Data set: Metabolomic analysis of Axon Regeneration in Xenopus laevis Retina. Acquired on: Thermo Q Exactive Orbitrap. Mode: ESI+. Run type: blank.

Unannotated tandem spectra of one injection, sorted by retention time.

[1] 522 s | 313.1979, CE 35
53.073=3  60.945=5  91.863=8  120.853=3  183.117=5  196.196=5  207.141=4  224.233=4  271.151=7  273.045=4  313.198=100

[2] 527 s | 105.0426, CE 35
52.466=64  53.280=59  56.868=60  59.417=72  62.047=72  63.586=64  70.466=65  70.597=75  87.658=100

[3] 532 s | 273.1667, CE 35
57.967=1  62.052=2  72.930=2  81.911=2  91.862=3  131.029=2  134.948=2  134.973=2  142.823=2  164.049=2  236.823=2  237.027=2  248.028=2  273.167=100

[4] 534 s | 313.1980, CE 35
80.063=2  91.863=3  126.965=2  131.106=2  150.806=2  271.151=5  313.198=100

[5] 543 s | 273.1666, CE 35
61.960=1  110.116=1  140.891=1  178.809=1  180.111=1  197.782=1  209.160=1  264.999=1  273.167=100

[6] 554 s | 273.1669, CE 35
54.975=5  62.048=6  62.049=8  64.970=5  81.047=6  94.049=6  98.943=5  130.988=7  273.167=100

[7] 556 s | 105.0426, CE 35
50.532=41  51.353=46  54.040=39  56.534=47  60.270=50  63.640=58  71.270=53  72.939=50  81.042=50  87.660=74  87.662=100  87.704=49

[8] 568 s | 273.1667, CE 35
53.924=6  62.052=8  75.980=7  99.964=7  130.980=9  196.192=8  237.793=8  247.123=7  271.146=7  273.167=100

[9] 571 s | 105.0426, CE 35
54.948=37  60.011=38  81.013=43  86.078=39  91.085=51  91.861=55  91.863=100

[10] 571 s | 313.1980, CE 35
62.058=6  75.916=6  76.046=6  81.035=6  109.002=6  146.039=6  158.850=6  161.198=6  247.214=6  313.198=100

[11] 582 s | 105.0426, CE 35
50.580=41  66.227=43  67.688=42  70.532=46  70.573=59  75.475=40  87.664=100  87.666=55  91.864=47  93.940=44  102.945=47

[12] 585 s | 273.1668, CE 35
62.068=11  62.886=11  81.017=16  89.089=15  91.863=18  195.871=19  197.198=13  212.857=15  247.878=13  247.988=16  273.167=100

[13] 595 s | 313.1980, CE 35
51.920=2  62.942=2  65.975=2  91.863=4  108.961=2  110.144=2  131.080=2  158.932=2  196.196=2  220.200=2  243.823=2  248.137=3  271.151=7  313.198=100

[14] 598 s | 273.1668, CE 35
52.010=3  52.898=3  55.028=3  67.094=4  80.007=3  91.862=5  98.098=4  146.002=4  173.001=4  196.082=4  216.093=4  247.839=4  248.005=6  248.238=5  273.167=100

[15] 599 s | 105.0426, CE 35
51.463=26  58.155=29  62.855=34  64.484=31  65.937=27  69.038=27  79.013=27  87.667=100  87.671=37

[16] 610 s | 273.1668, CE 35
58.962=1  73.096=1  91.862=2  91.864=1  93.995=1  177.788=1  190.959=1  191.022=1  196.173=1  196.209=1  199.223=1  248.196=1  253.751=1  273.167=100

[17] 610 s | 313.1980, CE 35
51.974=4  61.889=4  75.109=5  109.884=5  117.947=5  313.198=100

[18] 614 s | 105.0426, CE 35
51.296=33  54.859=41  59.828=32  64.328=36  67.779=39  70.586=36  77.877=36  84.894=38  87.660=100  93.488=36  94.559=36

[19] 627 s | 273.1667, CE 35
57.071=6  70.927=7  91.863=10  94.036=8  111.852=9  132.164=8  248.212=7  273.167=100

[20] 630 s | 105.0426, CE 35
54.896=39  54.940=37  55.614=43  62.457=46  65.586=38  69.770=45  87.656=87  87.658=100

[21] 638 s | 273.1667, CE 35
79.895=1  91.864=2  106.100=2  110.088=2  196.058=2  196.214=3  198.902=2  208.043=2  211.923=2  248.117=2  261.192=2  273.167=100

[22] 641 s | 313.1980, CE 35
91.862=5  94.021=3  124.985=4  124.990=4  130.998=3  133.100=3  211.208=4  271.151=4  313.198=100

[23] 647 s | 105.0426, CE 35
54.542=58  63.338=54  64.478=50  64.506=56  70.333=57  70.704=56  70.734=48  76.155=48  87.660=100  87.664=81

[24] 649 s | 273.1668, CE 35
91.863=3  94.045=3  104.945=2  158.872=3  158.929=3  186.149=3  273.167=100

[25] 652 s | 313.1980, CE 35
54.895=6  57.946=6  61.901=8  62.049=7  80.875=8  91.863=12  102.129=7  121.981=7  127.991=7  155.187=7  197.245=7  267.827=8  313.198=100

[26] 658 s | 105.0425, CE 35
51.026=31  51.823=28  54.240=27  54.986=27  60.887=35  70.600=32  87.666=100  96.373=30

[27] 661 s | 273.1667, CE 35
94.012=2  110.150=2  229.935=2  234.071=2  273.167=100

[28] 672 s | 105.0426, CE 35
55.028=73  91.863=100  93.958=78  99.930=85

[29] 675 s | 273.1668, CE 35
59.967=10  91.862=13  101.911=12  109.878=13  196.241=11  199.987=14  208.992=12  210.096=15  224.146=11  247.888=14  273.167=100

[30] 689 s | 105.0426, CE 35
51.798=30  52.604=29  56.374=32  59.183=38  61.831=32  67.526=31  67.916=35  70.681=31  75.927=31  77.598=31  85.606=35  87.657=100  87.660=41  93.971=37

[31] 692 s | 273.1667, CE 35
54.916=2  54.960=1  54.961=1  62.034=1  81.043=2  91.862=4  273.167=100

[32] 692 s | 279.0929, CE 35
54.944=5  54.950=4  62.031=4  77.088=4  91.864=6  93.996=5  197.231=4  219.056=22  256.883=4  279.094=100

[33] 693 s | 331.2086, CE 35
59.043=6  81.038=7  91.863=22  92.874=6  129.107=6  153.920=6  159.105=6  196.153=6  248.168=10  248.280=6  322.234=6  324.344=6  324.770=6  331.209=100

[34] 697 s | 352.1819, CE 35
74.072=6  74.097=100  91.863=5  135.977=2  158.927=3  219.057=6  260.170=2  279.093=75  287.069=2  287.816=2  323.097=2  323.983=2  324.333=2

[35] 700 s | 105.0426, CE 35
54.960=71  61.907=70  81.024=100  81.032=83  97.897=99

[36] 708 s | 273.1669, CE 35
62.033=2  62.038=1  62.047=2  64.899=2  65.068=2  81.033=2  91.048=2  91.861=2  91.864=4  176.924=2  220.814=2  233.848=2  263.729=2  273.167=100

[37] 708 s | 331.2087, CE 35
58.902=1  68.017=1  90.986=1  93.946=1  108.847=1  130.951=1  135.128=1  195.945=1  196.250=1  269.060=1  331.209=100

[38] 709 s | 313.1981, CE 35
53.057=2  62.033=2  72.043=2  83.107=2  100.013=2  105.958=2  118.925=2  131.048=3  131.121=2  184.203=2  196.028=2  226.176=2  285.144=2  297.836=2  313.198=100

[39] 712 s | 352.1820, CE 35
53.041=2  54.960=2  62.039=2  74.097=100  77.019=2  91.864=2  94.034=2  101.126=2  173.055=2  190.836=2  196.110=3  205.925=2  219.057=8  279.093=76  300.958=2

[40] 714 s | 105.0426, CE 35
54.952=45  57.825=48  64.016=70  69.111=44  70.669=59  76.256=57  77.253=47  81.336=62  87.649=61  87.652=100  87.656=57  99.615=52

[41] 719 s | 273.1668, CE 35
54.949=2  80.943=2  81.031=2  91.863=6  93.974=2  195.890=2  197.237=2  223.156=2  253.822=2  273.167=100

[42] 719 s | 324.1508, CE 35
68.947=7  71.978=7  72.049=7  75.919=7  81.037=8  81.077=9  107.057=7  171.831=8  194.786=8  219.057=31  231.829=9  247.810=11  279.093=100

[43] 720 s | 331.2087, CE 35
64.035=2  83.038=3  89.121=2  91.863=2  107.970=2  121.865=2  138.906=2  159.021=3  176.137=2  246.781=2  323.655=4  324.379=3  324.402=2  331.208=100

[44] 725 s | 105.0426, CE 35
51.004=76  61.917=86  70.944=92  81.036=100

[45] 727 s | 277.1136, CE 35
81.088=3  91.863=3  131.103=2  196.087=3  196.116=3  196.126=2  197.227=3  260.771=3  277.114=100

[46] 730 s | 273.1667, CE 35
51.932=1  57.044=1  62.042=2  76.111=2  91.863=2  114.874=2  119.840=2  150.047=2  158.079=2  158.857=2  207.231=2  248.239=2  273.167=100

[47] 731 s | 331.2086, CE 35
54.955=1  62.058=1  62.888=1  96.941=1  108.886=1  233.135=2  247.817=2  248.064=2  324.163=2  331.208=100

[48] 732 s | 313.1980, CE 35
53.035=2  61.904=2  91.862=7  148.025=3  159.053=3  265.792=3  271.151=8  313.198=100

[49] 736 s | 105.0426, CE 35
53.002=29  59.170=27  69.526=31  70.073=27  70.566=34  70.672=28  80.692=29  87.666=100  93.950=35

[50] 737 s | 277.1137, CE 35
91.862=1  95.045=1  111.909=1  130.854=1  154.200=1  277.114=100

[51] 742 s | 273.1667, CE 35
65.046=1  91.862=1  128.841=1  131.165=1  140.139=1  171.962=1  172.807=2  196.076=1  217.070=1  273.167=100
